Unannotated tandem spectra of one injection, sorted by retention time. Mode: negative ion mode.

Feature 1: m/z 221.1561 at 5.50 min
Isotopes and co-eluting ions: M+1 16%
mz | Rel. Int.
---: | ---:
221.1565 | 100
162.1031 | 54

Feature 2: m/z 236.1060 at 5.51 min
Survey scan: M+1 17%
mz | Rel. Int.
---: | ---:
177.0923 | 100

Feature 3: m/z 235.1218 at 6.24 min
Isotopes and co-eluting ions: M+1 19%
mz | Rel. Int.
---: | ---:
177.0917 | 100
235.1229 | 62

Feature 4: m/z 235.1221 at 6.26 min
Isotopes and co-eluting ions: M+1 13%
mz | Rel. Int.
---: | ---:
177.0928 | 100
235.1252 | 50
218.0934 | 32
220.0964 | 23

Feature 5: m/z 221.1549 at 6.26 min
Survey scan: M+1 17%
mz | Rel. Int.
---: | ---:
221.1530 | 100
220.1461 | 29

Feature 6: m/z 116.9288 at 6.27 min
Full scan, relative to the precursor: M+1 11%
mz | Rel. Int.
---: | ---:
116.9278 | 100
100.9249 | 62

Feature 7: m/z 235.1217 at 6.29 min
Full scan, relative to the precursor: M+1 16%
mz | Rel. Int.
---: | ---:
235.1226 | 100
207.1418 | 73
177.0940 | 71
220.0992 | 65
218.0956 | 54
136.0050 | 34

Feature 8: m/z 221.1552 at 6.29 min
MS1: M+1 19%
mz | Rel. Int.
---: | ---:
221.1544 | 100

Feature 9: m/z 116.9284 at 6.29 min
mz | Rel. Int.
---: | ---:
116.9284 | 100
100.9269 | 36

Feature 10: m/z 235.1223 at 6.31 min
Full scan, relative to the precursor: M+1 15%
mz | Rel. Int.
---: | ---:
177.0936 | 100
178.0933 | 35
218.0939 | 20

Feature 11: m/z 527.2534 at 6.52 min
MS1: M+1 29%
mz | Rel. Int.
---: | ---:
527.2546 | 100
225.0090 | 16

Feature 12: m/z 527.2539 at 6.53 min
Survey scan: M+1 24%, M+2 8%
mz | Rel. Int.
---: | ---:
527.2533 | 100
225.0094 | 12

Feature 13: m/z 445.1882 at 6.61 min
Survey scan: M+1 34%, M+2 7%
mz | Rel. Int.
---: | ---:
365.1669 | 100

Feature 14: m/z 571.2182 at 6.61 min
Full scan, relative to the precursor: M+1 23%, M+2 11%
mz | Rel. Int.
---: | ---:
353.1356 | 100
395.1477 | 92
246.9913 | 69
182.9986 | 60
204.9801 | 58

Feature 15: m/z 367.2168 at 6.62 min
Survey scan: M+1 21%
mz | Rel. Int.
---: | ---:
367.2151 | 100
126.9048 | 21
265.1857 | 17

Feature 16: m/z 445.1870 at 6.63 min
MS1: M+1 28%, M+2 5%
mz | Rel. Int.
---: | ---:
367.1577 | 100
109.0327 | 95

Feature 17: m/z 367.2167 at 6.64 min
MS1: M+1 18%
mz | Rel. Int.
---: | ---:
367.2157 | 100
204.9147 | 12

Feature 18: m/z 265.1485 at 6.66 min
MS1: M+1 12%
mz | Rel. Int.
---: | ---:
265.1486 | 100

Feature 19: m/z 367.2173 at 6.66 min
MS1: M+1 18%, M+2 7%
mz | Rel. Int.
---: | ---:
367.2170 | 100

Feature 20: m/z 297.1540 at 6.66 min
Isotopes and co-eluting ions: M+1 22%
mz | Rel. Int.
---: | ---:
297.1484 | 100

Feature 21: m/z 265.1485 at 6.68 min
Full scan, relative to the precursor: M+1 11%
mz | Rel. Int.
---: | ---:
265.1500 | 100

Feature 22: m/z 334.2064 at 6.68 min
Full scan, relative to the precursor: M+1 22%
mz | Rel. Int.
---: | ---:
334.2068 | 100
294.9077 | 19
188.9409 | 18
228.9316 | 17

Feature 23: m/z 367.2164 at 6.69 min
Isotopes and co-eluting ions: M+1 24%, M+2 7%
mz | Rel. Int.
---: | ---:
367.2170 | 100

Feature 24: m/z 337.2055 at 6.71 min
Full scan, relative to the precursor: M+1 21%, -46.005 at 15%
mz | Rel. Int.
---: | ---:
337.2036 | 100

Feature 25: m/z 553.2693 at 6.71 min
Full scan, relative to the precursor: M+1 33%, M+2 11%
mz | Rel. Int.
---: | ---:
553.2687 | 100

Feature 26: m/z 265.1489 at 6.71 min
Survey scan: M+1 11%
mz | Rel. Int.
---: | ---:
265.1497 | 100

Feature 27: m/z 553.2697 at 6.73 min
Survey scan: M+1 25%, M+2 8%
mz | Rel. Int.
---: | ---:
553.2698 | 100
225.0049 | 8

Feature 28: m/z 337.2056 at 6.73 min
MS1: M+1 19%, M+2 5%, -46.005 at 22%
mz | Rel. Int.
---: | ---:
337.2056 | 100
319.1948 | 6
296.9065 | 6

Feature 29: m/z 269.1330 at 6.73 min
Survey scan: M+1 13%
mz | Rel. Int.
---: | ---:
269.2110 | 100

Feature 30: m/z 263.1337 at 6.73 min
mz | Rel. Int.
---: | ---:
263.1299 | 100

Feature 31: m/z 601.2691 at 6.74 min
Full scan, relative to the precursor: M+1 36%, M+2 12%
mz | Rel. Int.
---: | ---:
601.2673 | 100
446.8522 | 24

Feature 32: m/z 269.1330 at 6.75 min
mz | Rel. Int.
---: | ---:
269.2109 | 100
269.1327 | 92

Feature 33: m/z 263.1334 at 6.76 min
mz | Rel. Int.
---: | ---:
222.9138 | 100

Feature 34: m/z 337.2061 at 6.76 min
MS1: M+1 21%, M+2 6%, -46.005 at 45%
mz | Rel. Int.
---: | ---:
337.2070 | 100

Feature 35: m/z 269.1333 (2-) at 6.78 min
mz | Rel. Int.
---: | ---:
269.1329 | 100
441.3044 | 13
270.6341 | 6
188.9394 | 4
271.2280 | 3
442.3097 | 3
444.3213 | 2
271.6414 | 2
443.3092 | 2
329.1816 | 2

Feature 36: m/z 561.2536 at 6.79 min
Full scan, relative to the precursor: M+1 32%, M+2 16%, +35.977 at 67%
mz | Rel. Int.
---: | ---:
561.2498 | 100
431.8373 | 28

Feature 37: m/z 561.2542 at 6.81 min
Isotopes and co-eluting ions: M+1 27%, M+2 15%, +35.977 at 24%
mz | Rel. Int.
---: | ---:
561.2555 | 100
253.2198 | 30
269.1300 | 30
441.3034 | 23

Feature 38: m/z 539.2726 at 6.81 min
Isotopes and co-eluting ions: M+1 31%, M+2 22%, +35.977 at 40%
mz | Rel. Int.
---: | ---:
459.3144 | 100
460.3197 | 30
461.3333 | 16
298.0726 | 10
292.2001 | 8

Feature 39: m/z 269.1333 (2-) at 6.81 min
mz | Rel. Int.
---: | ---:
269.1336 | 100
441.3050 | 13
270.6401 | 5
204.9115 | 4
442.3069 | 4
188.9418 | 3
197.1917 | 2
255.8264 | 2
225.2253 | 2
422.0755 | 2
133.3554 | 2
425.0045 | 2
206.9500 | 2
443.3152 | 2

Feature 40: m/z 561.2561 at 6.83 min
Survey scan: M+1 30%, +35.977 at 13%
mz | Rel. Int.
---: | ---:
561.2540 | 100
312.1689 | 18
368.9796 | 14

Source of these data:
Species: Asparagopsis taxiformis
Mass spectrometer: Bruker timsTOF
Material: gametophyte thalli
Time: Winter
Sampling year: 2022
This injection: temp: 21; chromatography: Reversed phase; Phenomenex Kinetex C18 (50 x 2.1mm,1.7um)
Study: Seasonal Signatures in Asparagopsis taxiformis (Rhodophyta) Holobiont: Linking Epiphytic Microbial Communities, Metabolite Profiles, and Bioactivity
